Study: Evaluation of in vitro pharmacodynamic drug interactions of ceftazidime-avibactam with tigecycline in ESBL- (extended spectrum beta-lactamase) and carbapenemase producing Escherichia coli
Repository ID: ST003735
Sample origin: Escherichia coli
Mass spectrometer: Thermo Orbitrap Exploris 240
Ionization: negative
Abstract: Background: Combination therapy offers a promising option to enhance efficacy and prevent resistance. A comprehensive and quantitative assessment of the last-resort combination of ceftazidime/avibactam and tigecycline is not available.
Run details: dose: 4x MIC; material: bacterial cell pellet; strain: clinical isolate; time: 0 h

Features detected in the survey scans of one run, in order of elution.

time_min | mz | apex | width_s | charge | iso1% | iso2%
14.48 | 141.0171 | 2.0e6 | 9 | - | - | -
14.49 | 61.0182 | 2.0e6 | 4 | - | - | -
14.49 | 444.0566 | 1.2e5 | 27 | - | - | -
14.51 | 355.9785 | 7.2e4 | 15 | - | - | -
14.52 | 155.0019 | 6.9e5 | 4 | - | - | -
14.52 | 156.9911 | 3.5e5 | 17 | - | - | -
14.54 | 61.0182 | 2.0e6 | 2 | - | - | -
14.56 | 61.0182 | 2.0e6 | 5 | - | - | -
14.56 | 305.0690 | 2.3e5 | 7 | 2 | 26 | -
14.56 | 136.8919 | 1.4e5 | 16 | - | - | -
14.58 | 155.0019 | 6.9e5 | 3 | - | - | -
14.58 | 783.2188 | 3.4e5 | 6 | 2 | 57 | -
14.58 | 611.1446 | 1.7e5 | 7 | 1 | 28 | 9
14.58 | 686.6950 | 1.4e5 | 6 | 2 | 48 | -
14.58 | 192.9116 | 1.1e5 | 11 | - | - | -
14.59 | 194.9060 | 2.3e6 | 11 | 1 | 0 | 2
14.59 | 191.0200 | 6.8e5 | 6 | 1 | 6 | -
14.59 | 134.8948 | 4.6e5 | 16 | - | - | -
14.59 | 195.9060 | 3.5e5 | 8 | 1 | 9 | -
14.59 | 205.0355 | 3.4e5 | 6 | 1 | 8 | -
14.59 | 244.9526 | 2.5e5 | 4 | - | - | -
14.59 | 106.0412 | 1.2e5 | 3 | - | - | -
14.59 | 226.9421 | 1.2e5 | 4 | - | - | -
14.59 | 322.9300 | 1.1e5 | 4 | - | - | -
14.59 | 236.9882 | 9.7e4 | 5 | - | - | -
14.60 | 166.9753 | 1.2e6 | 5 | 1 | 3 | -
14.60 | 442.0176 | 9.7e5 | 9 | 1 | 11 | 3
14.60 | 78.9591 | 8.2e5 | 6 | - | - | -
14.60 | 246.0621 | 6.1e5 | 7 | 1 | 9 | -
14.60 | 228.0516 | 2.4e5 | 7 | 1 | 13 | -
14.60 | 65.0146 | 2.1e5 | 61 | - | - | -
14.60 | 767.7213 | 1.3e5 | 6 | 2 | 82 | -
14.60 | 463.9994 | 7.7e4 | 9 | 1 | 13 | -
14.61 | 151.1185 | 6.4e5 | 2 | - | - | -
14.61 | 482.9616 | 3.0e5 | 11 | 1 | 13 | 4
14.62 | 61.0182 | 2.0e6 | 4 | - | - | -
14.62 | 141.0172 | 1.8e6 | 4 | - | - | -
14.65 | 733.2108 | 7.4e4 | 6 | 2 | 44 | -
14.66 | 61.0182 | 2.0e6 | 3 | - | - | -
14.67 | 160.0825 | 8.4e4 | 10 | - | - | -
14.68 | 61.0183 | 1.9e6 | 3 | - | - | -
14.68 | 150.1152 | 2.2e5 | 8 | - | - | -
14.69 | 325.0839 | 1.9e5 | 7 | - | - | -
14.69 | 227.1015 | 1.8e5 | 9 | 1 | 11 | -
14.69 | 319.0637 | 1.1e5 | 6 | - | - | -
14.70 | 233.1216 | 2.9e5 | 11 | - | - | -
14.70 | 236.0962 | 9.9e4 | 8 | - | - | -
14.71 | 146.9661 | 7.7e5 | 6 | - | - | -
14.71 | 106.0412 | 1.0e5 | 2 | - | - | -
14.71 | 249.0956 | 9.1e4 | 10 | - | - | -
14.73 | 61.0182 | 2.0e6 | 4 | - | - | -
14.73 | 155.0019 | 6.5e5 | 3 | - | - | -
14.73 | 119.0171 | 2.2e5 | 11 | - | - | -
14.73 | 209.0772 | 7.8e4 | 11 | - | - | -
14.74 | 146.9661 | 7.8e5 | 3 | - | - | -
14.74 | 179.0383 | 1.7e5 | 16 | - | - | -
14.78 | 767.7214 | 2.0e5 | 7 | 2 | 52 | -
14.83 | 630.1037 | 1.1e5 | 6 | 2 | 49 | -
14.84 | 61.0182 | 1.9e6 | 3 | - | - | -
14.84 | 579.0270 | 6.6e5 | 6 | 1 | 18 | 5
14.84 | 402.9955 | 2.0e5 | 7 | 1 | 11 | -
14.84 | 601.0090 | 1.1e5 | 6 | 1 | 17 | -
14.84 | 848.7475 | 9.5e4 | 8 | 2 | 74 | -
14.85 | 155.0019 | 7.1e5 | 8 | - | - | -
14.85 | 289.0101 | 1.3e5 | 7 | 2 | 23 | -
14.86 | 61.0181 | 2.0e6 | 5 | - | - | -
14.86 | 141.0171 | 1.8e6 | 5 | - | - | -
14.89 | 133.0144 | 1.9e6 | 10 | - | - | -
14.89 | 119.0171 | 1.9e5 | 3 | - | - | -
14.89 | 179.0383 | 1.6e5 | 3 | - | - | -
14.90 | 83.0251 | 3.8e5 | 7 | - | - | -
14.91 | 146.9661 | 6.8e5 | 3 | - | - | -
14.93 | 83.0251 | 4.0e5 | 3 | - | - | -
14.93 | 156.9910 | 3.7e5 | 33 | - | - | -
14.93 | 682.6700 | 9.7e4 | 6 | 2 | 55 | -
14.94 | 65.0146 | 1.5e5 | 6 | - | - | -
14.94 | 864.2450 | 7.7e4 | 7 | - | - | -
14.96 | 155.0019 | 7.0e5 | 5 | - | - | -
14.99 | 83.0252 | 4.2e5 | 8 | - | - | -
14.99 | 179.0383 | 1.6e5 | 6 | - | - | -
14.99 | 106.0412 | 1.2e5 | 8 | - | - | -
15.00 | 155.0019 | 7.1e5 | 6 | - | - | -
15.04 | 61.0182 | 2.0e6 | 12 | - | - | -
15.05 | 133.0144 | 1.7e6 | 5 | - | - | -
15.06 | 146.9661 | 4.2e5 | 6 | - | - | -
15.06 | 763.6965 | 3.8e5 | 7 | 2 | 68 | -
15.11 | 155.0019 | 7.5e5 | 4 | - | - | -
15.11 | 179.0383 | 1.7e5 | 11 | - | - | -
15.12 | 83.0251 | 4.0e5 | 2 | - | - | -
15.14 | 141.0171 | 1.8e6 | 6 | - | - | -
15.14 | 73.0296 | 4.9e5 | 81 | - | - | -
15.16 | 133.0144 | 1.9e6 | 4 | - | - | -
15.16 | 155.0019 | 7.4e5 | 3 | - | - | -
15.16 | 83.0252 | 4.4e5 | 4 | - | - | -
15.16 | 617.6455 | 1.2e5 | 9 | 2 | 58 | -
15.17 | 606.6546 | 3.6e5 | 9 | 2 | 52 | -
15.17 | 614.6410 | 1.7e5 | 8 | 2 | 52 | -
15.17 | 66.1855 | 1.3e5 | 5 | - | - | -
15.19 | 625.6321 | 1.1e5 | 10 | 2 | 54 | -
15.20 | 61.0182 | 2.0e6 | 4 | - | - | -
15.20 | 844.7227 | 1.3e6 | 8 | 2 | 64 | -
15.21 | 155.0019 | 7.3e5 | 4 | - | - | -
15.21 | 83.0251 | 4.3e5 | 3 | - | - | -
15.21 | 119.0171 | 2.2e5 | 101 | - | - | -
15.21 | 68.0143 | 1.1e5 | 214 | - | - | -
15.21 | 863.7005 | 7.6e4 | 8 | 2 | 81 | -
15.23 | 141.0171 | 1.8e6 | 6 | - | - | -
15.23 | 855.7135 | 1.6e5 | 7 | 2 | 63 | -
15.24 | 763.6964 | 2.6e5 | 7 | 2 | 65 | -
15.27 | 106.0412 | 1.6e5 | 3 | - | - | -
15.29 | 133.0144 | 1.4e6 | 12 | - | - | -
15.30 | 155.0019 | 7.1e5 | 4 | - | - | -
15.32 | 61.0182 | 2.0e6 | 4 | - | - | -
15.35 | 61.0182 | 1.9e6 | 3 | - | - | -
15.36 | 155.0020 | 7.0e5 | 2 | - | - | -
15.36 | 278.0007 | 2.5e5 | 71 | - | - | -
15.36 | 65.0146 | 1.9e5 | 26 | - | - | -
15.36 | 106.0412 | 1.4e5 | 3 | - | - | -
15.36 | 91.0303 | 8.6e4 | 140 | - | - | -
15.38 | 134.8951 | 2.4e5 | 5 | - | - | -
15.39 | 83.0252 | 4.3e5 | 10 | - | - | -
15.40 | 179.0383 | 1.7e5 | 13 | - | - | -
15.41 | 61.0182 | 1.8e6 | 3 | - | - | -
15.43 | 860.2201 | 4.3e5 | 6 | 2 | 59 | -
15.44 | 179.0383 | 1.6e5 | 6 | - | - | -
15.45 | 141.0171 | 1.8e6 | 7 | - | - | -
15.45 | 237.8714 | 1.3e5 | 14 | - | - | -
15.46 | 438.5846 | 9.3e5 | 9 | 2 | 33 | -
15.46 | 156.8950 | 8.4e4 | 13 | - | - | -
15.47 | 162.8937 | 1.8e5 | 13 | - | - | -
15.47 | 160.8929 | 1.2e5 | 12 | - | - | -
15.47 | 159.8941 | 1.0e5 | 12 | - | - | -
15.47 | 242.8729 | 8.4e4 | 12 | - | - | -
15.47 | 239.8717 | 7.9e4 | 14 | - | - | -
15.48 | 240.8710 | 2.2e5 | 13 | - | - | -
15.48 | 238.8703 | 1.5e5 | 14 | - | - | -
15.48 | 234.8724 | 1.3e5 | 14 | - | - | -
15.48 | 236.8707 | 8.5e4 | 11 | - | - | -
15.51 | 155.0019 | 7.8e5 | 10 | - | - | -
15.51 | 748.1992 | 1.8e5 | 6 | 2 | 64 | -
15.51 | 560.1451 | 8.2e4 | 6 | 2 | 55 | -
15.52 | 133.0144 | 1.1e6 | 4 | - | - | -
15.55 | 61.0182 | 1.9e6 | 3 | - | - | -
15.56 | 141.0171 | 1.8e6 | 4 | - | - | -
15.56 | 481.9776 | 2.4e5 | 12 | - | - | -
15.58 | 61.0181 | 1.9e6 | 4 | - | - | -
15.58 | 133.0144 | 1.2e6 | 5 | - | - | -
15.59 | 106.0412 | 1.5e5 | 4 | - | - | -
15.63 | 61.0181 | 1.9e6 | 4 | - | - | -
15.63 | 83.0251 | 4.4e5 | 6 | - | - | -
15.63 | 313.9312 | 2.9e5 | 59 | - | - | -
15.64 | 272.8834 | 3.1e5 | 61 | - | - | -
15.64 | 433.0607 | 9.5e4 | 18 | - | - | -
15.64 | 314.9306 | 9.1e4 | 69 | - | - | -
15.65 | 286.9121 | 2.8e5 | 61 | - | - | -
15.65 | 829.2257 | 2.0e5 | 7 | 2 | 63 | -
15.65 | 232.9248 | 1.9e5 | 70 | - | - | -
15.65 | 179.0383 | 1.6e5 | 13 | - | - | -
15.66 | 141.0170 | 1.8e6 | 6 | - | - | -
15.66 | 155.0019 | 7.8e5 | 12 | - | - | -
15.67 | 288.9091 | 1.2e5 | 61 | - | - | -
15.67 | 355.9784 | 9.8e4 | 16 | - | - | -
15.68 | 61.0181 | 1.9e6 | 3 | - | - | -
15.68 | 432.5589 | 2.9e5 | 21 | - | - | -
15.70 | 61.0181 | 1.9e6 | 3 | - | - | -
15.70 | 156.9910 | 3.5e5 | 29 | - | - | -
15.70 | 382.5511 | 2.1e5 | 31 | - | - | -
15.72 | 133.0144 | 1.4e6 | 4 | - | - | -
15.73 | 61.0181 | 1.9e6 | 2 | - | - | -
15.74 | 61.0183 | 1.9e6 | 2 | - | - | -
15.75 | 61.0182 | 1.9e6 | 4 | - | - | -
15.75 | 524.6265 | 2.3e5 | 6 | 2 | 38 | -
15.76 | 83.0251 | 4.3e5 | 6 | - | - | -
15.76 | 840.6976 | 1.6e5 | 5 | 2 | 61 | -
15.76 | 91.0302 | 7.6e4 | 14 | - | - | -
15.77 | 614.1472 | 1.4e5 | 6 | 3 | 68 | -
15.78 | 133.0144 | 1.8e6 | 4 | - | - | -
15.78 | 293.0132 | 7.3e4 | 6 | 2 | 28 | -
15.79 | 73.0295 | 4.7e5 | 13 | - | - | -
15.79 | 136.8918 | 1.2e5 | 134 | - | - | -
15.79 | 222.9682 | 7.5e4 | 23 | - | - | -
15.81 | 61.0181 | 2.0e6 | 5 | - | - | -
15.82 | 668.1650 | 7.7e5 | 5 | 3 | 74 | -
15.82 | 89.0245 | 4.3e5 | 124 | - | - | -
15.82 | 158.9393 | 1.1e5 | 72 | - | - | -
15.83 | 133.0144 | 2.0e6 | 4 | - | - | -
15.83 | 205.0355 | 4.6e5 | 6 | 1 | 8 | -
15.83 | 191.0199 | 4.4e5 | 6 | 1 | 7 | -
15.83 | 236.9881 | 1.3e5 | 4 | - | - | -
15.84 | 306.0767 | 1.6e5 | 7 | 1 | 12 | -
15.85 | 155.0019 | 7.8e5 | 6 | - | - | -
15.85 | 165.0195 | 4.1e5 | 117 | - | - | -
15.86 | 83.0251 | 4.4e5 | 6 | - | - | -
15.86 | 220.9711 | 2.0e5 | 38 | - | - | -
15.87 | 247.9901 | 9.4e4 | 76 | - | - | -
15.88 | 141.0171 | 1.7e6 | 6 | - | - | -
15.89 | 121.0296 | 1.2e5 | 226 | - | - | -
15.92 | 521.9836 | 9.7e4 | 16 | - | - | -
15.93 | 155.0019 | 7.6e5 | 4 | - | - | -
15.94 | 61.0182 | 2.0e6 | 6 | - | - | -
15.94 | 83.0252 | 4.2e5 | 4 | - | - | -
15.94 | 156.9912 | 3.5e5 | 4 | - | - | -
15.94 | 278.0006 | 2.4e5 | 128 | - | - | -
15.95 | 252.9787 | 2.0e5 | 118 | - | - | -
15.96 | 96.9697 | 2.0e5 | 33 | - | - | -
16.01 | 61.0182 | 1.8e6 | 2 | - | - | -
16.04 | 61.0181 | 1.9e6 | 6 | - | - | -
16.04 | 133.0144 | 1.5e6 | 5 | - | - | -
16.04 | 83.0252 | 4.3e5 | 8 | - | - | -
16.04 | 179.0383 | 1.6e5 | 23 | - | - | -
16.05 | 728.2279 | 9.2e4 | 7 | 1 | 30 | -
16.06 | 363.6111 | 8.9e4 | 7 | 2 | 38 | -
16.11 | 61.0182 | 1.9e6 | 3 | - | - | -
16.12 | 83.0251 | 4.5e5 | 5 | - | - | -
16.13 | 155.0019 | 8.0e5 | 12 | - | - | -
16.13 | 156.9910 | 3.5e5 | 12 | - | - | -
16.13 | 328.9592 | 8.8e4 | 125 | - | - | -
16.14 | 61.0181 | 1.9e6 | 7 | - | - | -
16.15 | 250.9817 | 4.5e5 | 123 | - | - | -
16.15 | 719.4994 | 1.1e5 | 5 | 3 | 67 | -
16.15 | 355.9785 | 1.1e5 | 130 | - | - | -
16.17 | 133.0144 | 1.6e6 | 7 | - | - | -
16.18 | 75.0088 | 7.4e4 | 530 | - | - | -
16.21 | 83.0251 | 4.3e5 | 7 | - | - | -
16.21 | 338.9892 | 1.5e5 | 12 | - | - | -
16.24 | 61.0182 | 1.9e6 | 3 | - | - | -
16.24 | 133.0144 | 1.7e6 | 8 | - | - | -
16.24 | 156.9910 | 3.1e5 | 5 | - | - | -
16.24 | 230.5299 | 1.3e5 | 10 | - | - | -
16.25 | 286.9121 | 4.4e5 | 130 | - | - | -
16.26 | 61.0181 | 1.9e6 | 4 | - | - | -
16.31 | 61.0181 | 1.8e6 | 3 | - | - | -
16.31 | 462.0672 | 8.5e4 | 10 | 1 | 19 | -
16.34 | 61.0182 | 1.9e6 | 4 | - | - | -
16.34 | 156.9910 | 3.0e5 | 8 | - | - | -
16.35 | 535.0847 | 1.8e5 | 21 | 1 | 16 | -
16.35 | 288.9091 | 1.7e5 | 133 | - | - | -
16.36 | 83.0251 | 5.1e5 | 4 | - | - | -
16.36 | 116.9287 | 5.0e5 | 3 | - | - | -
16.36 | 106.0412 | 1.7e5 | 2 | - | - | -
16.36 | 91.0302 | 8.7e4 | 31 | - | - | -
16.37 | 61.0181 | 1.9e6 | 4 | - | - | -
16.37 | 155.0019 | 8.3e5 | 14 | - | - | -
16.38 | 73.0295 | 4.5e5 | 6 | - | - | -
16.38 | 287.9117 | 8.0e4 | 117 | 1 | 10 | -
16.40 | 61.0182 | 1.9e6 | 3 | - | - | -
16.40 | 210.9318 | 3.4e5 | 166 | - | - | -
16.42 | 208.9348 | 8.8e5 | 211 | - | - | -
16.42 | 116.9287 | 5.5e5 | 5 | - | - | -
16.42 | 535.5862 | 7.4e4 | 19 | - | - | -
16.43 | 179.0383 | 1.6e5 | 9 | - | - | -
16.43 | 209.9343 | 9.2e4 | 136 | - | - | -
16.44 | 155.0019 | 8.7e5 | 4 | - | - | -
16.45 | 96.9697 | 2.2e5 | 27 | - | - | -
16.46 | 83.0251 | 4.8e5 | 4 | 1 | 4 | -
16.47 | 65.0146 | 2.5e5 | 9 | 1 | 4 | -
16.51 | 179.0383 | 1.6e5 | 8 | - | - | -
16.51 | 273.8832 | 1.3e5 | 82 | - | - | -
16.52 | 155.0019 | 8.6e5 | 6 | - | - | -
16.52 | 116.9287 | 6.8e5 | 11 | - | - | -
16.52 | 73.0295 | 4.7e5 | 12 | - | - | -
16.56 | 83.0251 | 4.8e5 | 6 | - | - | -
16.56 | 314.9306 | 1.5e5 | 135 | - | - | -
16.56 | 68.0142 | 1.3e5 | 62 | - | - | -
16.57 | 96.9697 | 1.9e5 | 13 | - | - | -
16.57 | 60.0181 | 7.9e4 | 6 | - | - | -
16.60 | 61.0181 | 1.9e6 | 13 | - | - | -
16.60 | 272.8833 | 6.3e5 | 104 | - | - | -
16.61 | 155.0019 | 9.2e5 | 8 | - | - | -
16.64 | 156.9910 | 2.9e5 | 14 | - | - | -
16.67 | 65.0146 | 2.2e5 | 5 | - | - | -
16.67 | 106.0412 | 2.1e5 | 3 | - | - | -
16.67 | 179.0383 | 1.5e5 | 7 | - | - | -
16.68 | 73.0295 | 4.5e5 | 7 | - | - | -
16.69 | 313.9312 | 3.8e5 | 145 | - | - | -
16.72 | 391.9089 | 8.1e4 | 132 | - | - | -
16.74 | 350.8610 | 9.9e4 | 69 | - | - | -
16.75 | 116.9287 | 6.5e5 | 12 | - | - | -
16.76 | 61.0181 | 2.0e6 | 2 | - | - | -
16.76 | 83.0251 | 5.1e5 | 7 | - | - | -
16.77 | 179.0383 | 1.5e5 | 7 | - | - | -
16.78 | 156.9910 | 2.8e5 | 9 | - | - | -
16.79 | 232.9248 | 2.9e5 | 133 | - | - | -
16.80 | 60.0173 | 2.3e6 | 3 | - | - | -
16.80 | 141.0171 | 1.4e6 | 9 | - | - | -
16.84 | 61.0181 | 1.9e6 | 6 | - | - | -
16.87 | 73.0296 | 4.7e5 | 11 | - | - | -
16.88 | 83.0251 | 5.1e5 | 9 | - | - | -
16.88 | 65.0146 | 2.6e5 | 15 | - | - | -
16.92 | 133.0144 | 9.4e5 | 3 | - | - | -
16.92 | 106.0412 | 2.3e5 | 3 | - | - | -
16.92 | 68.0142 | 1.4e5 | 26 | - | - | -
16.93 | 61.0181 | 1.9e6 | 4 | - | - | -
16.93 | 73.0296 | 4.3e5 | 6 | - | - | -
16.95 | 61.0182 | 1.8e6 | 6 | - | - | -
16.96 | 83.0251 | 4.2e5 | 4 | - | - | -
16.98 | 119.0171 | 2.1e5 | 26 | - | - | -
16.98 | 173.9577 | 1.0e5 | 70 | - | - | -
16.99 | 61.0182 | 1.8e6 | 5 | - | - | -
16.99 | 133.0144 | 9.2e5 | 3 | - | - | -
17.02 | 61.0181 | 1.9e6 | 3 | - | - | -
17.03 | 155.0019 | 9.5e5 | 31 | - | - | -
17.03 | 83.0251 | 5.3e5 | 12 | - | - | -
17.03 | 65.0146 | 2.6e5 | 9 | - | - | -
17.03 | 106.0412 | 2.2e5 | 4 | - | - | -
17.04 | 179.0383 | 1.7e5 | 23 | - | - | -
17.05 | 61.0182 | 1.9e6 | 2 | - | - | -
17.05 | 133.0144 | 8.6e5 | 3 | - | - | -
17.13 | 156.9910 | 2.8e5 | 5 | - | - | -
17.14 | 146.9661 | 2.6e5 | 78 | - | - | -
17.17 | 61.0181 | 1.9e6 | 6 | - | - | -
17.17 | 133.0144 | 8.1e5 | 4 | - | - | -
17.17 | 73.0295 | 4.6e5 | 14 | - | - | -
17.19 | 141.0171 | 1.4e6 | 21 | - | - | -
17.20 | 61.0182 | 1.8e6 | 3 | - | - | -
17.20 | 154.9476 | 2.1e5 | 130 | - | - | -
17.22 | 156.9910 | 2.9e5 | 11 | - | - | -
17.24 | 83.0251 | 4.3e5 | 4 | - | - | -
17.26 | 61.0181 | 1.9e6 | 6 | - | - | -
17.26 | 133.0144 | 7.9e5 | 7 | - | - | -
17.26 | 65.0146 | 2.3e5 | 9 | - | - | -
17.32 | 83.0251 | 4.7e5 | 9 | - | - | -
17.35 | 116.9287 | 4.6e5 | 6 | - | - | -
17.37 | 73.0296 | 4.5e5 | 17 | - | - | -
17.37 | 173.9577 | 1.0e5 | 12 | - | - | -
17.38 | 202.0264 | 1.3e5 | 66 | - | - | -
17.39 | 141.0171 | 1.4e6 | 12 | - | - | -
17.39 | 155.0019 | 9.3e5 | 4 | - | - | -
17.39 | 65.0146 | 2.1e5 | 11 | - | - | -
17.39 | 256.9613 | 7.3e4 | 126 | - | - | -
17.39 | 187.0101 | 7.3e4 | 62 | - | - | -
17.42 | 61.0182 | 1.9e6 | 5 | - | - | -
17.42 | 116.9287 | 4.5e5 | 22 | - | - | -
17.43 | 156.9910 | 2.8e5 | 9 | - | - | -
17.43 | 119.0171 | 2.1e5 | 29 | - | - | -
17.44 | 179.0383 | 1.6e5 | 34 | - | - | -
17.45 | 201.0257 | 1.1e6 | 49 | - | - | -
17.47 | 61.0181 | 1.9e6 | 2 | - | - | -
17.48 | 166.9839 | 2.3e5 | 199 | - | - | -
17.49 | 155.0019 | 9.2e5 | 7 | - | - | -
17.49 | 133.0144 | 6.9e5 | 6 | - | - | -
17.50 | 65.0146 | 2.1e5 | 2 | 1 | 5 | -
17.51 | 61.0182 | 1.8e6 | 2 | - | - | -
17.51 | 83.0251 | 4.6e5 | 4 | - | - | -
17.56 | 61.0181 | 1.9e6 | 3 | - | - | -
17.56 | 156.9910 | 2.9e5 | 10 | - | - | -
17.56 | 65.0146 | 2.3e5 | 5 | - | - | -
17.56 | 106.0412 | 2.1e5 | 3 | - | - | -
17.58 | 89.0245 | 4.3e5 | 83 | 1 | 4 | -
17.59 | 61.0181 | 1.9e6 | 4 | - | - | -
17.59 | 141.0171 | 1.4e6 | 11 | - | - | -
17.60 | 133.0144 | 6.6e5 | 3 | - | - | -
17.62 | 172.9582 | 9.0e5 | 4 | - | - | -
17.63 | 83.0251 | 4.7e5 | 11 | - | - | -
17.63 | 65.0146 | 2.0e5 | 6 | - | - | -
17.64 | 201.0257 | 1.1e6 | 11 | 1 | 7 | -
17.66 | 173.9577 | 1.0e5 | 15 | - | - | -
17.69 | 155.0019 | 9.3e5 | 10 | - | - | -
17.70 | 203.0232 | 1.4e5 | 67 | - | - | -
17.72 | 60.0173 | 2.3e6 | 3 | - | - | -
17.72 | 83.0252 | 4.8e5 | 4 | - | - | -
17.75 | 141.0171 | 1.3e6 | 6 | - | - | -
17.76 | 61.0182 | 2.0e6 | 2 | - | - | -
17.78 | 83.0251 | 4.8e5 | 4 | - | - | -
17.80 | 173.9577 | 8.1e4 | 32 | - | - | -
17.81 | 116.9287 | 4.1e5 | 4 | - | - | -
17.81 | 65.0146 | 1.9e5 | 2 | - | - | -
17.82 | 83.0251 | 4.7e5 | 7 | - | - | -
17.82 | 156.9910 | 3.0e5 | 13 | - | - | -
17.82 | 119.0171 | 2.0e5 | 18 | - | - | -
17.84 | 141.0171 | 1.3e6 | 27 | - | - | -
17.85 | 146.9661 | 3.1e5 | 22 | - | - | -
17.89 | 155.0019 | 9.3e5 | 5 | - | - | -
17.93 | 65.0146 | 2.9e5 | 14 | - | - | -
17.93 | 91.0302 | 1.3e5 | 97 | - | - | -
17.94 | 146.9661 | 4.0e5 | 6 | - | - | -
17.96 | 61.0181 | 2.1e6 | 9 | - | - | -
17.96 | 155.0019 | 9.5e5 | 9 | - | - | -
17.99 | 73.0296 | 5.0e5 | 25 | - | - | -
18.01 | 179.0383 | 1.7e5 | 16 | - | - | -
18.02 | 61.0181 | 1.9e6 | 5 | - | - | -
18.02 | 146.9661 | 4.3e5 | 11 | - | - | -
18.02 | 116.9287 | 4.1e5 | 12 | - | - | -
18.02 | 119.0171 | 2.0e5 | 2 | - | - | -
18.03 | 116.9726 | 7.6e4 | 135 | - | - | -
18.04 | 83.0251 | 5.6e5 | 4 | - | - | -
18.04 | 65.0146 | 3.5e5 | 8 | - | - | -
18.08 | 91.0302 | 1.4e5 | 2 | - | - | -
18.10 | 61.0181 | 1.9e6 | 3 | - | - | -
18.10 | 155.0019 | 9.1e5 | 3 | - | - | -
18.12 | 61.0182 | 1.9e6 | 2 | - | - | -
18.13 | 73.0296 | 5.2e5 | 7 | - | - | -
18.13 | 83.0251 | 5.0e5 | 6 | - | - | -
18.16 | 155.0019 | 9.5e5 | 4 | - | - | -
18.16 | 116.9287 | 4.7e5 | 6 | - | - | -
18.16 | 65.0146 | 3.4e5 | 3 | - | - | -
18.16 | 179.0383 | 1.7e5 | 8 | - | - | -
18.18 | 73.0296 | 5.4e5 | 8 | - | - | -
18.18 | 119.0171 | 2.4e5 | 3 | - | - | -
18.19 | 167.8369 | 1.5e5 | 8 | - | - | -
